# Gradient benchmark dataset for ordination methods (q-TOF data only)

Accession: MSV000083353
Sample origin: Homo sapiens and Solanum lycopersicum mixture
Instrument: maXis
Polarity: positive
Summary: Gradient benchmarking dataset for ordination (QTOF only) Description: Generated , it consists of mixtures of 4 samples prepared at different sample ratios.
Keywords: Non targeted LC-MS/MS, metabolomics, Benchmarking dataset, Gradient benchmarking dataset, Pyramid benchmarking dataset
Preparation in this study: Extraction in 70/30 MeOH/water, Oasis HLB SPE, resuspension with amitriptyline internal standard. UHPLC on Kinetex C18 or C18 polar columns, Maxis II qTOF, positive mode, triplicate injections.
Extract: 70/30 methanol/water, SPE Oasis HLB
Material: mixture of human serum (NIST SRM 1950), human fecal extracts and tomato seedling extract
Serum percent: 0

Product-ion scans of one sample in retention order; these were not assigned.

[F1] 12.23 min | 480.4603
      M/Z        RA
===================
  165.089         4
  196.209        15
  208.207       100
  209.187         7
  209.209        11
  226.216        11

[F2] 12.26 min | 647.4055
      M/Z        RA
===================
  147.119         6
  198.015         5
  207.170         5
  215.109         6
  245.199         5
  255.232         5
  260.045         6
  282.280       100
  283.286        23
  311.202         5
  318.065         6
  334.085        28
  339.279         5
  357.276        19
  508.514        22
  615.360        14
  617.330         5
  645.477         5

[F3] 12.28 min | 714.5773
      M/Z        RA
===================
   95.086         5
  245.225         5
  250.255        10
  262.253       100
  263.256        19
  264.262         6
  280.265        15
  435.268         5
  504.475         5
  516.481        13
  517.490         6
  518.499         6
  673.495         5
  696.539         5

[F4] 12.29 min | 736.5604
      M/Z        RA
===================
  184.073        79
  185.079        16
  247.243         9
  254.240         9
  264.267        35
  265.252        13
  272.264         9
  282.232        10
  282.278        84
  283.280        12
  300.288        24
  464.278        15
  482.318         9
  536.505        24
  554.513       100
  555.516        35
  556.516        13
  572.524        34

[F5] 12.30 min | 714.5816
      M/Z        RA
===================
  233.227         5
  245.227         4
  250.253        11
  262.253       100
  263.256        17
  264.267         5
  272.260         7
  280.264        12
  516.475        11
  534.489         8

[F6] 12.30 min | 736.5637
      M/Z        RA
===================
  184.073        90
  252.265        13
  264.268        23
  265.255        15
  282.281       100
  283.281        29
  300.294        29
  318.311         8
  342.277         9
  482.308        11
  536.504        18
  537.517        14
  554.513        84
  555.483        12
  555.516        30
  556.523        12
  572.526        29
  573.519        10

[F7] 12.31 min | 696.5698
      M/Z        RA
===================
  250.253        12
  262.253       100
  263.263         9
  268.266         7
  280.263         9
  281.271         8
  312.257         6
  326.304         8
  516.481        11
  522.521         9
  524.486         7
  525.519         6
  534.510         8
  535.522         6
  552.534        74
  553.538        48
  554.537        16
  571.488         7

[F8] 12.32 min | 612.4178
      M/Z        RA
===================
  182.049       100
  183.050         9
  194.052        18
  196.065        28
  250.113        30
  544.331        23
  545.342        12
  556.331        30
  557.337        12
  558.340         4

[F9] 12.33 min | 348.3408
      M/Z        RA
===================
   86.091        50
   95.089        51
  112.075       100
  122.097        58
  138.088       100
  151.102        40
  166.120        61
  180.137        60
  320.332        46

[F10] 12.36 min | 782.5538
      M/Z        RA
===================
  146.977         9
  184.074       100
  185.074         6
  210.218        18
  211.227         8
  238.253        12
  266.279        10
  286.070         7
  308.200         6
  452.241        19
  453.250         6
  480.274        11
  508.303        14
  509.316         5
  577.518         6
  599.519         5
  600.518         5
  782.558        10

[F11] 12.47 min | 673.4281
      M/Z        RA
===================
  260.052         4
  288.039         9
  308.294       100
  309.262         5
  309.298        18
  334.085        12
  641.372         8
  643.368         4

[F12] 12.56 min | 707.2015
      M/Z        RA
===================
  109.099        20
  134.981       100
  142.936        24
  147.118        20
  223.061        24
  225.043        22
  287.001        27
  356.064        48
  357.061        24
  361.027        27
  534.517        31
  575.499        51
  576.509        24
  593.446        46
  594.465        20
  595.452        17
  597.477        76
  705.472        18

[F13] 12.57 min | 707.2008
      M/Z        RA
===================
  134.981        66
  142.938        34
  223.062        37
  224.063        41
  225.044        45
  299.057        41
  300.057        41
  301.057        43
  355.070        54
  356.074        47
  357.069       100
  359.031        49
  360.033        43
  361.036        46
  534.518        38
  575.500        55
  593.451        50
  597.484        57

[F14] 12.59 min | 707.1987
      M/Z        RA
===================
  134.981        25
  223.063        52
  224.064        28
  225.052        48
  285.010        35
  287.008        36
  299.064        43
  300.063        25
  301.061        28
  355.070        55
  356.072        52
  357.066       100
  358.069        43
  359.027        48
  360.031        45
  361.029        37
  373.100        27
  597.487        44

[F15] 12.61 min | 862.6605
      M/Z        RA
===================
  252.270         9
  264.269       100
  265.273        19
  282.280        16
  490.505         4
  502.499         9
  520.509        33
  521.510        13
  522.519         5

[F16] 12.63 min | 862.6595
      M/Z        RA
===================
  252.268         9
  264.268       100
  265.272        18
  282.278        14
  502.497         9
  520.508        34
  521.513        12
  844.612         5

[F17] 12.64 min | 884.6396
      M/Z        RA
===================
  135.114         5
  278.930         4
  305.982        17
  306.982         8
  321.262         6
  323.268         9
  339.269         6
  341.285        14
  357.275        10
  358.282         5
  453.318         5
  494.327       100
  495.328        24
  850.599         5

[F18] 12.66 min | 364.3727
      M/Z        RA
===================
   84.045        27
   93.063        26
   97.099        27
   98.059        34
  108.082        30
  109.102        37
  119.087        26
  121.097        27
  123.114        47
  154.122        51
  168.134        37
  240.272        30
  308.297       100

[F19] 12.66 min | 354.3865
      M/Z        RA
===================
   91.052         5
  102.093         5
  105.071         6
  172.168         6
  284.052         5
  284.293       100
  285.302        11
  293.132         5
  339.221         5

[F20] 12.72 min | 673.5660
      M/Z        RA
===================
  125.095         5
  145.101         7
  149.132        10
  161.131         5
  201.164         4
  213.162         6
  215.177         7
  227.143         9
  245.151        17
  265.254         8
  309.258        48
  310.260        15
  337.253        34
  338.261         4
  355.264       100
  356.267        27
  357.278         7

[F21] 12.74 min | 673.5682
      M/Z        RA
===================
  145.101         6
  149.131         5
  163.149         5
  201.164         6
  215.180         8
  227.144        10
  245.154        17
  247.243         5
  259.172         5
  309.259        54
  310.261        14
  319.243         8
  337.253        38
  338.255         9
  355.263       100
  356.266        26
  357.274         6
  373.275         4

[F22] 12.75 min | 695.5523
      M/Z        RA
===================
  157.127        10
  313.279        10
  323.260        14
  326.307        14
  337.236        17
  395.257        30
  396.257        14
  447.293        10
  522.522        12
  552.543       100
  553.529        26
  571.480         9
  693.531        17

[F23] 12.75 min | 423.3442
      M/Z        RA
===================
   95.082         7
  109.099         9
  121.100        10
  133.102         7
  135.117         6
  137.095        14
  139.074         7
  147.118         7
  161.133         8
  164.081        16
  165.091       100
  166.093         7
  177.094        15
  189.088        13
  189.127         6
  191.105        16
  205.124        19
  219.134         6

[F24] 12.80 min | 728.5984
      M/Z        RA
===================
  105.069         5
  108.080         9
  149.133         6
  259.242        25
  260.242         6
  264.269         7
  272.259        17
  276.271       100
  277.269        21
  294.277        10
  295.284         6
  338.303         6
  368.315        15
  530.494        16
  548.500        12
  550.515         6
  599.500         9
  600.517        12

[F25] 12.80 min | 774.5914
      M/Z        RA
===================
  104.067         7
  137.097        10
  181.122         7
  182.057         7
  184.074        41
  302.253         8
  313.274       100
  314.276        13
  321.245         7
  364.320        42
  365.323        18
  387.322         8
  454.290        10
  478.310         7
  496.310         7
  497.312        11
  771.554         8
  772.584        10

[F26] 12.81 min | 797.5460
      M/Z        RA
===================
  127.035        18
  145.098        12
  184.073        74
  185.081        14
  189.167        13
  255.158        12
  335.256        23
  401.267        13
  433.227        28
  434.240        13
  476.286        13
  517.281        17
  519.293       100
  520.304        33
  538.515        61
  629.478        16
  794.572        17
  795.600        13

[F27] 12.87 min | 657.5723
      M/Z        RA
===================
  121.102         8
  147.119         4
  149.131         7
  175.148         7
  181.124         5
  195.136         6
  201.163         5
  215.181         8
  229.193         5
  243.211         5
  247.173         6
  247.244         5
  261.185        12
  265.254         7
  275.200         4
  339.273         5
  357.279       100
  358.283        23

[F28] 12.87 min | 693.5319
      M/Z        RA
===================
   98.985        21
  109.072        20
  147.121        24
  165.061        16
  167.144        15
  190.901        19
  211.165        19
  282.276        31
  313.276        25
  321.239       100
  395.253        33
  396.271        20
  435.282        21
  552.530        85
  553.536        50
  675.615        18
  690.507        16
  691.519        26

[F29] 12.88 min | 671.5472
      M/Z        RA
===================
  109.098         9
  141.126         9
  201.162         8
  245.149        13
  280.261        13
  281.247         8
  286.027         7
  299.263        18
  308.251         8
  309.257        50
  310.262        14
  310.312        33
  319.247         9
  337.252        29
  355.263       100
  356.270        20
  357.275         8
  654.555        10

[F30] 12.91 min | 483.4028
      M/Z        RA
===================
   95.084        26
  111.119        20
  119.082        27
  149.097        28
  149.133        21
  177.163        22
  189.165        31
  191.179        42
  205.187        17
  213.167        16
  215.185        37
  227.177        23
  228.231        29
  233.191        55
  283.249        30
  287.236       100
  405.348        19
  423.364        16

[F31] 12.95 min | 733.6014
      M/Z        RA
===================
  134.980         5
  149.130         6
  162.131         6
  173.130         7
  175.148        10
  181.123        10
  184.073        23
  189.162         8
  195.132         9
  247.172         6
  261.182        15
  266.282         6
  321.260         8
  339.270        15
  357.281       100
  358.282        21
  359.294         9
  731.457        11

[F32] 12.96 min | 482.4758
      M/Z        RA
===================
   96.081         5
  149.092         6
  208.208        30
  209.211        11
  226.219         5
  236.239        24
  237.244         6
  252.268         5
  264.270       100
  265.273        11
  282.281         9

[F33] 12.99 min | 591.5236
      M/Z        RA
===================
  109.097         6
  135.117         7
  147.115         7
  149.134         8
  189.165         7
  237.110         7
  243.209        14
  261.220        37
  277.212         8
  309.324        17
  310.311       100
  311.316        18
  312.331         7
  313.271        28
  314.277        10
  327.338        25
  335.259        17
  336.266         6

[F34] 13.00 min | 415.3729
      M/Z        RA
===================
   95.089         4
  119.084         7
  123.078        10
  145.096         5
  149.097         6
  151.074       100
  152.078        12
  165.091         6
  177.090        28
  191.106        26
  205.122        13

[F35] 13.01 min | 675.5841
      M/Z        RA
===================
  147.115         5
  149.132         5
  175.146         6
  195.137         8
  215.180         9
  221.155         6
  243.209         5
  247.171        10
  247.241         5
  261.183         5
  265.249         5
  275.202         6
  339.268         6
  357.279       100
  358.283        27
  359.282         4

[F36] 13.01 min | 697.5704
      M/Z        RA
===================
   93.069        10
  109.099         7
  252.275        10
  264.270        33
  282.282         6
  313.269        21
  321.239        42
  322.245         6
  323.256        78
  324.265        17
  397.272       100
  398.271        22
  523.531         7
  573.401         6
  573.486        23
  574.497        13
  677.514         7
  695.522        61

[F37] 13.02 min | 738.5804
      M/Z        RA
===================
  146.092        55
  165.090       100
  184.069        92
  271.205        49
  339.268        47
  454.285        48
  735.568        55

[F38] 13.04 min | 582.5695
      M/Z        RA
===================
  207.145         4
  211.197         4
  235.207         5
  249.227         6
  252.269        19
  264.197         5
  264.268       100
  265.270        34
  280.254         6
  282.279        11
  283.287         5
  528.505         5
  558.019        18
  563.533         4
  565.537         6

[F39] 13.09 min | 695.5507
      M/Z        RA
===================
  121.078         6
  143.081         6
  190.901         8
  313.274        14
  321.241       100
  322.220        10
  322.245        13
  323.144         7
  334.246         6
  397.273        14
  398.272         6
  417.253         6
  552.532         9
  573.489         9
  594.467         5
  693.508        10

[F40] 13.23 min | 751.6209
      M/Z        RA
===================
  148.998         4
  184.070         7
  195.136         8
  215.181         8
  221.156        11
  231.210         4
  247.170         7
  261.185         5
  275.204         7
  321.253        12
  339.273        11
  340.270         5
  341.280         4
  345.171         9
  347.174         7
  357.279       100
  358.281        29
  359.299         7

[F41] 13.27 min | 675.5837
      M/Z        RA
===================
  135.116         5
  149.131         7
  161.132         5
  163.148         6
  195.138         6
  215.179         7
  221.153         6
  247.170         8
  247.240         5
  261.185         9
  265.253         9
  275.201         6
  283.263         8
  311.272         7
  321.257         6
  339.267        13
  357.279       100
  358.281        25

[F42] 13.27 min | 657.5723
      M/Z        RA
===================
  119.088        16
  133.103        11
  135.116        13
  149.134        11
  163.150        12
  175.147        13
  195.131        13
  195.182         9
  201.162        35
  215.181        15
  247.239        14
  265.256        14
  275.202        17
  283.262        16
  339.264         9
  357.278       100
  358.282        43
  359.254        27

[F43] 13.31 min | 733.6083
      M/Z        RA
===================
  135.116        11
  149.133         9
  163.145         9
  167.108         6
  184.073         8
  195.135        13
  209.153         8
  221.152        13
  235.172        10
  243.211         6
  249.188         9
  263.205         9
  339.268         7
  341.283         9
  357.280       100
  358.281        30
  359.293        50
  360.299        11

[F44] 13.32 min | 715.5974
      M/Z        RA
===================
  135.117        12
  149.133        16
  163.148        12
  177.125         7
  177.165        10
  189.165         6
  195.137        21
  203.180        10
  221.155         8
  229.196         8
  247.169         9
  249.182        12
  277.220         8
  323.272         7
  357.280       100
  358.283        29
  359.295        59
  360.297        18

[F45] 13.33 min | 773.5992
      M/Z        RA
===================
  133.084        11
  149.134        14
  177.161        12
  184.074        30
  255.162        10
  357.272        16
  358.283        27
  360.302        10
  399.320        16
  415.283       100
  416.282        25
  433.293        27
  434.298        15
  599.487        12
  606.413        29
  608.516        10
  758.628        11
  771.548        17

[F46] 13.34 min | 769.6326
      M/Z        RA
===================
  149.134         4
  151.147         4
  181.123         4
  184.054         5
  184.073        11
  195.136         7
  215.176         5
  235.167         6
  339.274         6
  341.287         8
  357.279       100
  358.279        30
  359.295        38
  360.295        13
  375.280         5
  415.286        11
  715.561         6
  716.560         5

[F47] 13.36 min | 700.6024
      M/Z        RA
===================
  252.270        11
  264.269       100
  265.272        20
  282.281        14
  520.504         8
  573.487         8

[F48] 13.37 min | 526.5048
      M/Z        RA
===================
  224.237        22
  236.237       100
  237.242        17
  254.248        13

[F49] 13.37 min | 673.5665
      M/Z        RA
===================
  135.114         9
  141.125        13
  149.132        11
  163.146         7
  195.137         8
  245.225        13
  247.168         7
  253.256        16
  261.184        13
  263.234        15
  275.195         9
  299.259        73
  300.256        11
  321.256        12
  339.266        16
  357.280       100
  358.284        22
  377.271         7

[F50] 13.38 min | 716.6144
      M/Z        RA
===================
  109.100         8
  135.116         7
  158.081         7
  163.149         7
  177.127         6
  189.163         7
  203.179         7
  217.196         8
  226.152         6
  265.256         7
  323.273        37
  324.272        13
  341.285        42
  342.290        12
  357.279         6
  359.291         7
  416.315       100
  417.320        36

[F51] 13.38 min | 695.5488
      M/Z        RA
===================
  264.272        10
  321.241       100
  322.242        23

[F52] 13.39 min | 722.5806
      M/Z        RA
===================
  109.098        12
  135.118        14
  148.998       100
  187.149        12
  239.142        10
  263.245        18
  273.268        11
  417.320        11
  465.250        17
  548.522        10
  557.530        10
  573.487        21
  574.482        14
  575.510        14
  595.466        46
  596.477        18
  597.484        21
  599.495        35

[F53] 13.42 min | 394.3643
      M/Z        RA
===================
  134.096       100
  183.115         9
  322.253        30

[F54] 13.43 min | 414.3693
      M/Z        RA
===================
  119.087        19
  123.076         5
  150.066        16
  151.075       100
  152.084        14
  155.017         5
  191.105        18
  192.111         6
  203.111         5
  205.120         6

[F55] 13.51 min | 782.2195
      M/Z        RA
===================
  184.077       100
  225.041        27
  225.060        37
  285.010        40
  286.009        39
  300.065        46
  301.060        41
  355.078        75
  356.068        40
  357.073        96
  358.067        35
  359.041        27
  359.068        29
  361.029        52
  372.102        33
  373.100        54
  374.085        30
  431.085        36

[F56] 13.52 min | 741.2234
      M/Z        RA
===================
  149.045        15
  167.056        48
  225.045        24
  239.096        39
  240.095         9
  281.050        20
  285.010        15
  299.061       100
  300.061        29
  301.061        15
  341.022        10
  344.978        18
  355.069        16
  356.072         8
  359.029        60
  360.030        24
  415.041        18
  416.038         9

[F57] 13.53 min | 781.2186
      M/Z        RA
===================
  167.053        23
  223.064        50
  225.048        27
  285.011        25
  287.008        24
  299.062        88
  300.063        37
  301.060        42
  355.072        93
  356.072        76
  357.069       100
  358.069        35
  359.028        48
  360.025        30
  361.025        31
  371.104        29
  372.103        26
  373.095        41

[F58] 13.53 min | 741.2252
      M/Z        RA
===================
  149.044         8
  167.055        47
  225.043        20
  239.096        33
  240.092         7
  281.054        11
  285.014        10
  299.063       100
  300.064        21
  301.058        10
  341.019         8
  344.977        20
  355.066        11
  359.029        60
  360.031        14
  361.030         7
  415.036        16
  429.089         6

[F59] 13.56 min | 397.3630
      M/Z        RA
===================
   97.062        36
  107.088         7
  109.064       100
  110.067        10
  123.081         8
  124.083         7
  131.085         7
  133.102        21
  137.096         6
  144.094         7
  161.135         7
  173.135        12
  177.125        13
  189.165         8
  199.147         8
  213.164         7
  253.200         8
  295.238         8

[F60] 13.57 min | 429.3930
      M/Z        RA
===================
  139.076         9
  149.096        11
  159.113         9
  162.071         8
  163.112        16
  165.090       100
  166.093        20
  173.133         7
  174.107         9
  175.113        12
  177.091        30
  187.109         9
  191.106        43
  203.101         9
  205.123        24
  219.138        12
  233.152         9
  247.171         9
